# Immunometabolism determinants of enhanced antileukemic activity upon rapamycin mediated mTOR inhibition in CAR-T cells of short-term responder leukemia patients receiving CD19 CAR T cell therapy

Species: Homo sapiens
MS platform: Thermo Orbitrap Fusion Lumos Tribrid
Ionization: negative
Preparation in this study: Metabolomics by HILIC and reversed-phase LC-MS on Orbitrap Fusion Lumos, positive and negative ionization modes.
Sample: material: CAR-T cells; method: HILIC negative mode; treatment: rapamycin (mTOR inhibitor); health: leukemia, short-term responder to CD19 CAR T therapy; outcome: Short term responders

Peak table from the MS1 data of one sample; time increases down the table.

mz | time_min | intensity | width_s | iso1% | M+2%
299.0062 | 12.20 | 1.3e5 | 30 | - | -
101.0244 | 12.21 | 2.5e5 | 49 | - | -
288.9088 | 12.21 | 2.4e5 | 23 | - | -
209.9341 | 12.21 | 1.2e5 | 20 | - | -
287.9115 | 12.21 | 7.6e4 | 23 | - | -
268.9014 | 12.21 | 7.3e4 | 23 | - | -
173.0042 | 12.21 | 6.7e4 | 25 | - | -
364.8893 | 12.21 | 6.2e4 | 23 | - | -
211.9309 | 12.21 | 4.9e4 | 24 | - | -
450.0409 | 12.21 | 1.1e5 | 8 | - | -
141.0117 | 12.21 | 4.5e4 | 5 | - | -
194.9059 | 12.22 | 1.7e5 | 27 | - | -
368.0377 | 12.22 | 1.1e5 | 10 | - | -
293.1759 | 12.23 | 3.0e5 | 94 | - | -
131.0350 | 12.23 | 2.7e5 | 45 | - | -
136.9912 | 12.23 | 5.6e4 | 87 | - | -
174.9621 | 12.23 | 5.3e4 | 54 | - | -
356.0411 | 12.23 | 5.0e4 | 4 | - | -
532.0438 | 12.23 | 4.7e4 | 10 | - | -
231.0875 | 12.23 | 4.6e4 | 45 | - | -
75.0088 | 12.25 | 3.6e5 | 68 | - | -
263.9399 | 12.25 | 9.3e4 | 26 | - | -
274.9913 | 12.25 | 4.3e4 | 9 | - | -
72.9931 | 12.26 | 2.3e5 | 3 | - | -
466.0146 | 12.26 | 9.9e4 | 12 | - | -
510.0619 | 12.26 | 8.9e4 | 10 | 22 | -
429.0620 | 12.26 | 7.4e4 | 10 | - | -
294.1793 | 12.26 | 5.9e4 | 81 | - | -
424.0334 | 12.26 | 5.1e4 | 8 | - | -
290.9662 | 12.26 | 4.1e4 | 14 | - | -
115.0401 | 12.27 | 2.0e5 | 3 | - | -
253.0095 | 12.27 | 1.5e5 | 9 | - | -
99.0088 | 12.28 | 6.1e4 | 21 | - | -
158.9932 | 12.28 | 6.0e4 | 82 | - | -
101.0245 | 12.30 | 4.7e5 | 6 | - | -
85.0044 | 12.30 | 4.6e5 | 47 | - | -
166.9838 | 12.30 | 1.2e5 | 28 | - | -
217.9605 | 12.30 | 4.5e4 | 26 | - | -
94.9807 | 12.30 | 3.1e5 | 6 | - | -
270.9260 | 12.30 | 5.2e4 | 29 | - | -
193.0354 | 12.31 | 7.2e4 | 10 | - | -
290.9423 | 12.31 | 4.9e4 | 26 | - | -
178.9727 | 12.32 | 2.4e5 | 28 | - | -
132.8679 | 12.32 | 1.5e5 | 92 | - | -
268.9421 | 12.32 | 4.9e4 | 27 | - | -
72.9931 | 12.33 | 2.2e5 | 9 | - | -
146.0459 | 12.33 | 1.2e5 | 4 | - | -
345.0106 | 12.33 | 9.7e4 | 5 | - | -
221.0714 | 12.33 | 9.1e4 | 4 | - | -
265.0975 | 12.33 | 8.6e4 | 4 | - | -
309.1710 | 12.33 | 5.5e4 | 79 | - | -
427.0138 | 12.33 | 5.5e4 | 5 | - | -
105.0194 | 12.33 | 4.1e4 | 47 | - | -
119.0170 | 12.34 | 5.0e5 | 5 | - | -
260.9754 | 12.34 | 8.3e4 | 29 | - | -
282.9577 | 12.34 | 6.5e4 | 18 | - | -
117.9287 | 12.34 | 6.4e4 | 79 | - | -
141.0119 | 12.34 | 5.0e4 | 4 | - | -
145.0507 | 12.35 | 1.4e5 | 35 | - | -
206.0730 | 12.35 | 6.6e4 | 3 | - | -
134.0473 | 12.35 | 5.7e4 | 13 | - | -
320.0113 | 12.37 | 1.7e5 | 2 | - | -
114.0274 | 12.37 | 1.2e5 | 2 | - | -
332.0342 | 12.37 | 7.4e4 | 2 | - | -
309.9689 | 12.37 | 7.4e4 | 3 | - | -
363.9749 | 12.37 | 7.3e4 | 2 | - | -
175.0612 | 12.37 | 6.8e4 | 19 | - | -
341.9927 | 12.37 | 6.7e4 | 4 | - | -
173.0455 | 12.37 | 5.8e4 | 41 | - | -
273.8910 | 12.37 | 4.8e4 | 12 | - | -
250.0309 | 12.38 | 4.8e5 | 4 | 9 | -
101.0245 | 12.38 | 4.1e5 | 7 | - | -
228.0490 | 12.38 | 4.0e5 | 4 | 7 | -
94.9808 | 12.38 | 3.7e5 | 8 | - | -
127.0765 | 12.38 | 8.9e4 | 6 | - | -
326.0171 | 12.38 | 7.7e4 | 4 | - | -
171.0663 | 12.38 | 3.3e5 | 6 | - | -
244.0141 | 12.38 | 2.4e5 | 4 | - | -
131.0350 | 12.38 | 1.5e5 | 4 | - | -
515.0911 | 12.38 | 1.3e5 | 3 | - | -
261.9867 | 12.38 | 8.7e4 | 5 | - | -
340.0416 | 12.38 | 8.1e4 | 4 | - | -
537.0734 | 12.38 | 6.8e4 | 3 | - | -
375.0189 | 12.38 | 6.0e4 | 3 | - | -
231.0236 | 12.38 | 4.8e4 | 3 | - | -
362.0237 | 12.38 | 4.6e4 | 3 | - | -
175.0248 | 12.38 | 4.4e4 | 17 | - | -
133.0143 | 12.39 | 4.3e5 | 3 | - | -
315.0054 | 12.39 | 3.6e5 | 4 | 16 | -
353.0280 | 12.39 | 3.0e5 | 3 | 10 | -
331.0460 | 12.39 | 2.8e5 | 3 | 16 | -
371.0008 | 12.39 | 1.8e5 | 3 | - | -
349.0190 | 12.39 | 1.7e5 | 4 | - | -
528.0803 | 12.39 | 1.0e5 | 3 | - | -
479.0039 | 12.39 | 8.4e4 | 4 | - | -
522.0635 | 12.39 | 8.4e4 | 3 | - | -
369.0005 | 12.39 | 6.6e4 | 3 | - | -
506.0982 | 12.39 | 6.4e4 | 3 | - | -
347.0185 | 12.39 | 6.2e4 | 3 | - | -
372.9963 | 12.39 | 6.1e4 | 3 | - | -
